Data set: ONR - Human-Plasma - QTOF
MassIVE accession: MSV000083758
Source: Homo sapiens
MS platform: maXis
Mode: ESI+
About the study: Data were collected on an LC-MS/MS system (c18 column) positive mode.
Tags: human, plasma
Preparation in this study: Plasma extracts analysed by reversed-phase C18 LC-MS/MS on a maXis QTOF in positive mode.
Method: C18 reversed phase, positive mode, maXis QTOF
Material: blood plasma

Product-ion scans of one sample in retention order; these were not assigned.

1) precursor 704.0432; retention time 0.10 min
data <- data.frame(mz = c(582.006, 602.019, 644.011, 645.006, 674.034),
  intensity = c(4, 5, 100, 14, 4))

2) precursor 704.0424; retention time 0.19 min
data <- data.frame(mz = c(214.917, 232.925, 250.938, 344.873, 354.897, 458.851, 582.010, 602.021, 644.011, 645.014),
  intensity = c(33, 11, 11, 18, 10, 10, 9, 30, 100, 21))

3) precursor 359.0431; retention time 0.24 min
data <- data.frame(mz = c(132.003, 146.018, 199.990, 204.024, 243.033, 255.033, 257.049, 269.049, 301.038, 359.043),
  intensity = c(18, 12, 41, 27, 8, 23, 18, 100, 41, 60))

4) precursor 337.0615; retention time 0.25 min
data <- data.frame(mz = c(132.003, 138.053, 146.019, 175.045, 178.009, 203.077, 204.025, 233.051, 279.056, 337.062),
  intensity = c(44, 12, 30, 22, 21, 32, 64, 18, 65, 100))

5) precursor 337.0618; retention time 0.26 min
data <- data.frame(mz = c(132.003, 138.052, 146.019, 175.045, 178.009, 203.076, 204.024, 233.050, 279.056, 337.061),
  intensity = c(52, 15, 43, 20, 25, 34, 72, 21, 74, 100))

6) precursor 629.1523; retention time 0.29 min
data <- data.frame(mz = c(160.060, 204.023, 279.057, 293.097, 315.080, 337.062, 338.065),
  intensity = c(3, 3, 2, 3, 11, 100, 13))

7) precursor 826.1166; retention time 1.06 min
data <- data.frame(mz = c(188.071, 189.073, 205.098, 206.101, 249.062, 622.028, 623.030, 624.040, 747.034),
  intensity = c(29, 4, 16, 2, 8, 100, 15, 3, 2))

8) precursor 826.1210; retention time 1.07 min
data <- data.frame(mz = c(146.060, 188.070, 189.074, 205.095, 206.099, 249.065, 540.005, 622.029, 623.032, 624.032),
  intensity = c(7, 31, 4, 13, 5, 11, 3, 100, 16, 3))

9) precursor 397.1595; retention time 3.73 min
data <- data.frame(mz = c(361.184, 362.180, 397.160),
  intensity = c(5, 1, 100))

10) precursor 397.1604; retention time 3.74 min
data <- data.frame(mz = c(234.151, 278.987, 361.187, 397.162),
  intensity = c(2, 2, 3, 100))

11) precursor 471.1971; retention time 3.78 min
data <- data.frame(mz = c(156.075, 213.109, 254.102, 299.145, 304.197, 311.073, 353.098, 435.221, 468.264, 471.196),
  intensity = c(4, 2, 3, 2, 2, 2, 3, 11, 4, 100))

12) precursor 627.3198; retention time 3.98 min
data <- data.frame(mz = c(135.003, 492.814, 542.015, 569.312, 570.314, 624.035, 625.040, 627.321),
  intensity = c(4, 4, 4, 7, 4, 41, 13, 100))

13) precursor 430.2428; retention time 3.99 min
data <- data.frame(mz = c(99.043, 102.093, 115.038, 123.116, 159.064, 216.122, 217.128, 243.140, 430.249),
  intensity = c(13, 10, 9, 17, 36, 100, 10, 5, 7))

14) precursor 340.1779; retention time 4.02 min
data <- data.frame(mz = c(89.065, 209.076, 338.196, 340.183),
  intensity = c(66, 73, 72, 100))

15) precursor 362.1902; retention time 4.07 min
data <- data.frame(mz = c(218.156, 362.192),
  intensity = c(15, 100))

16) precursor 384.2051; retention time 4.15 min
data <- data.frame(mz = c(140.071, 384.202),
  intensity = c(10, 100))

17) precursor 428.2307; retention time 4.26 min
data <- data.frame(mz = c(233.079, 425.219, 425.273, 425.720, 426.241, 428.229),
  intensity = c(4, 4, 3, 4, 3, 100))

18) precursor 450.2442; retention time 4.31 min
data <- data.frame(mz = c(89.060, 166.091, 277.092, 425.223, 447.233, 447.735, 448.237, 450.244),
  intensity = c(3, 2, 2, 2, 5, 3, 3, 100))

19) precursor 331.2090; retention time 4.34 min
data <- data.frame(mz = c(117.069, 227.119, 240.090, 255.115, 329.195, 331.208),
  intensity = c(3, 3, 3, 12, 9, 100))

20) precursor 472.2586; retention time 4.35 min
data <- data.frame(mz = c(89.058, 133.086, 177.112, 290.210, 469.210, 469.246, 469.755, 472.257),
  intensity = c(1, 1, 1, 1, 1, 4, 4, 100))

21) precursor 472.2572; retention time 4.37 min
data <- data.frame(mz = c(135.004, 284.137, 290.205, 469.248, 470.237, 472.256),
  intensity = c(4, 3, 3, 4, 3, 100))

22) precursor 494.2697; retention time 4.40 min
data <- data.frame(mz = c(89.060, 177.108, 301.156, 320.133, 491.162, 491.267, 491.764, 492.229, 492.299, 494.270),
  intensity = c(2, 1, 1, 2, 2, 2, 2, 1, 4, 100))

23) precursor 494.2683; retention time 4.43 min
data <- data.frame(mz = c(271.106, 320.137, 332.222, 385.051, 455.185, 491.162, 492.170, 492.227, 492.294, 494.265),
  intensity = c(7, 7, 10, 10, 8, 100, 31, 7, 17, 40))

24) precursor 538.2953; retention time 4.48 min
data <- data.frame(mz = c(80.949, 133.087, 135.081, 173.094, 177.112, 209.118, 381.157, 535.283, 535.793, 538.295),
  intensity = c(1, 1, 5, 2, 2, 6, 1, 2, 2, 100))

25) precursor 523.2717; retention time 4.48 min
data <- data.frame(mz = c(89.057, 102.067, 133.087, 177.114, 494.266, 523.273),
  intensity = c(6, 4, 10, 9, 7, 100))

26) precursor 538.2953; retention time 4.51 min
data <- data.frame(mz = c(133.085, 144.075, 363.246, 535.291, 535.781, 538.295),
  intensity = c(3, 4, 3, 4, 2, 100))

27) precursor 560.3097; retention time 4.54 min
data <- data.frame(mz = c(387.214, 560.310),
  intensity = c(5, 100))

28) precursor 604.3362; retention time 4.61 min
data <- data.frame(mz = c(164.922, 166.089, 177.110, 604.336),
  intensity = c(2, 2, 2, 100))

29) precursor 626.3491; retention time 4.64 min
data <- data.frame(mz = c(476.996, 478.992, 541.009, 542.011, 559.019, 622.025, 623.031, 624.031, 624.336, 626.349),
  intensity = c(3, 4, 13, 4, 3, 6, 100, 33, 3, 59))

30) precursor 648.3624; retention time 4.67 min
data <- data.frame(mz = c(89.060, 645.331, 645.861, 648.362),
  intensity = c(1, 2, 2, 100))
